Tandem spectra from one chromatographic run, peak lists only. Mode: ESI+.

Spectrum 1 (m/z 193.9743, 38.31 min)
58.066 26
59.050 100
60.053 40
79.954 4
101.061 44
107.960 6
108.962 25
130.017 41
135.044 70
148.027 6
152.949 10
153.032 6
170.959 34

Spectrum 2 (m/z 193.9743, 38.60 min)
58.066 29
59.050 100
60.053 39
101.060 66
103.076 8
107.961 11
108.962 25
111.975 5
112.006 8
130.017 59
135.044 72
135.118 6
147.967 6
148.027 12
152.949 29
170.959 54
170.983 9
177.113 11

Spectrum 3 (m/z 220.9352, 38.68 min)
59.050 39
80.949 13
87.045 59
90.977 100
101.060 26

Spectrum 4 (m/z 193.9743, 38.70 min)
58.066 24
59.050 100
60.053 35
101.060 49
103.076 5
108.962 27
115.076 8
118.095 6
130.017 51
135.044 74
148.028 5
152.949 23
170.958 33
177.113 9
193.975 6

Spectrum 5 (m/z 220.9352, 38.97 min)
59.050 39
80.949 9
87.045 57
90.977 100
101.060 25

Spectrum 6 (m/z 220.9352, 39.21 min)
59.050 45
80.949 14
87.045 64
90.977 100
101.060 27

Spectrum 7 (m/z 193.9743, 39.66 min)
58.066 28
59.050 100
60.053 55
64.016 5
101.060 66
103.076 10
108.961 21
130.017 51
135.044 94
152.948 28
153.034 5
170.959 36
190.142 5

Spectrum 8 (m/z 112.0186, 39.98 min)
71.061 6
89.003 100
94.946 4
98.008 49

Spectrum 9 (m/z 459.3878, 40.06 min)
55.019 24
57.071 44
71.086 59
73.029 100
85.102 43
99.118 9
105.001 5
113.133 5
169.195 6
219.178 7
241.216 14
273.189 41
291.199 7
459.388 46

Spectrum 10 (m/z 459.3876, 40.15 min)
55.019 20
57.071 44
71.086 50
73.029 100
85.102 41
99.117 7
113.133 5
169.195 5
201.168 4
219.179 7
241.217 14
273.189 40
291.199 5
459.388 46

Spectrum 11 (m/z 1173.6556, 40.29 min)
313.181 45
553.391 100
643.253 28

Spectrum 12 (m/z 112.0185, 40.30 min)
59.079 5
71.061 6
89.003 100
98.008 49
107.946 5

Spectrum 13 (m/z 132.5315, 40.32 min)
88.005 8
89.003 100
98.008 50
101.012 10
112.018 19
114.092 6
117.960 19
118.968 4

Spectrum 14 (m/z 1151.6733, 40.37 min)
313.181 9
533.255 5
553.391 20
561.251 18
593.277 5
621.272 100

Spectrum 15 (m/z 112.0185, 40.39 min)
58.066 4
89.003 100
98.008 67
98.041 5

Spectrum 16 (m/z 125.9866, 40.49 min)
56.050 6
84.960 100
85.076 4
102.971 9

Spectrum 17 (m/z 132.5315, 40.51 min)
88.005 6
89.003 100
98.008 55
101.012 8
112.018 20
114.092 6
117.960 18
118.968 4

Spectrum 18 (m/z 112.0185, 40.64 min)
51.007 5
71.061 7
89.003 100
98.008 48

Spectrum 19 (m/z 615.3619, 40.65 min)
89.060 9
110.976 5
128.986 6
133.086 6
160.958 13
178.969 20
196.979 6
243.164 15
261.174 10
287.136 6
297.173 5
305.147 5
311.136 5
329.146 81
347.157 30
351.185 5
370.176 7
375.151 9
401.168 33
615.362 100

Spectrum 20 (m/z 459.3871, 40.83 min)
55.019 22
57.071 46
71.086 51
73.029 100
85.102 41
99.118 8
113.133 4
169.195 5
219.178 7
241.217 11
273.189 42
291.199 6
459.388 45

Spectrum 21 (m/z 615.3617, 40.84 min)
89.061 9
128.986 5
133.086 5
160.958 10
178.969 24
196.979 7
243.164 12
261.175 12
287.135 6
297.174 6
311.135 5
329.146 80
347.157 30
370.173 8
375.152 10
401.167 29
416.258 4
615.362 100

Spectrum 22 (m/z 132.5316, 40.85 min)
79.997 4
86.097 4
88.005 6
89.003 100
98.008 50
101.012 9
112.018 20
114.092 6
117.960 19
118.968 4

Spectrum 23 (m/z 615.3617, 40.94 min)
89.060 10
128.986 6
133.086 9
160.958 9
178.969 20
196.979 5
243.164 14
261.174 6
287.136 6
297.173 6
305.146 5
311.136 5
329.146 66
347.157 27
351.185 3
370.172 6
375.152 8
401.168 31
615.362 100

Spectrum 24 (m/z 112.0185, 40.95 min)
54.028 6
61.923 5
71.061 10
89.002 100
98.008 50

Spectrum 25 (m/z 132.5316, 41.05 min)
88.005 5
89.003 100
98.008 48
101.012 9
112.018 19
114.092 7
117.960 16

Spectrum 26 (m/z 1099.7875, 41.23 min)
313.181 47
553.391 100
569.367 18

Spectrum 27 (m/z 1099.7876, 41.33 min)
313.181 44
553.391 100
569.367 18

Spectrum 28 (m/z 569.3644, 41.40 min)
279.194 100
313.182 9
329.179 87

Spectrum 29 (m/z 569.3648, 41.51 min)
71.086 5
89.060 15
133.086 7
279.194 100
313.181 11
329.179 80
552.458 7

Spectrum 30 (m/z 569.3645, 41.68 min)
279.193 100
313.181 9
329.178 69

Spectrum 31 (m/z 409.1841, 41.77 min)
57.071 14
59.991 7
116.053 43
172.116 100
204.088 17

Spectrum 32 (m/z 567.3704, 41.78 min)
277.178 100
327.161 54
567.370 55

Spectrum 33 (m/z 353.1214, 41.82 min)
57.071 14
59.991 7
88.022 8
116.053 74
148.025 6
172.116 100
204.088 23

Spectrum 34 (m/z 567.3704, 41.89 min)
277.178 100
327.161 49
567.369 48

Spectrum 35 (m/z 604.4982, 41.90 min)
59.050 14
60.056 14
74.097 100
105.001 5
117.092 6
481.480 6
531.409 4

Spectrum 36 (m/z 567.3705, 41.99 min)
277.178 100
327.160 47
567.370 48

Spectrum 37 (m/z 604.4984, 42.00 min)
57.034 4
59.050 18
60.056 16
74.097 100
105.001 6
115.076 4
117.091 7
481.482 7
531.409 5

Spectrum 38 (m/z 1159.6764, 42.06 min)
313.181 15
553.391 34
629.274 100

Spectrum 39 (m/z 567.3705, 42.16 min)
277.178 100
327.161 37
567.370 53

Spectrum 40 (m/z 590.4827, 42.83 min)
57.071 6
60.056 100
71.086 7
73.029 5
85.102 5
105.001 28
545.425 17

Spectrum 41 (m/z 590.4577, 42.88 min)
57.071 5
60.056 100
71.086 6
73.029 4
85.102 4
105.001 26
545.425 16

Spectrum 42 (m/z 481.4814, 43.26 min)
55.055 4
57.071 9
69.071 10
71.086 10
75.027 21
83.086 10
85.102 7
89.043 2
97.102 10
111.117 3
481.481 100

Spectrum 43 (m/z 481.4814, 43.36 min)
55.055 4
57.071 10
69.071 9
71.086 9
75.027 19
83.086 12
85.102 6
89.043 1
97.102 9
111.118 4
481.481 100

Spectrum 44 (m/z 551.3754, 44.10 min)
261.183 4
311.165 45
313.181 39
551.375 100

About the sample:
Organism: Piper betle
Acquired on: Q Exactive
Sample: material: leaf
Title: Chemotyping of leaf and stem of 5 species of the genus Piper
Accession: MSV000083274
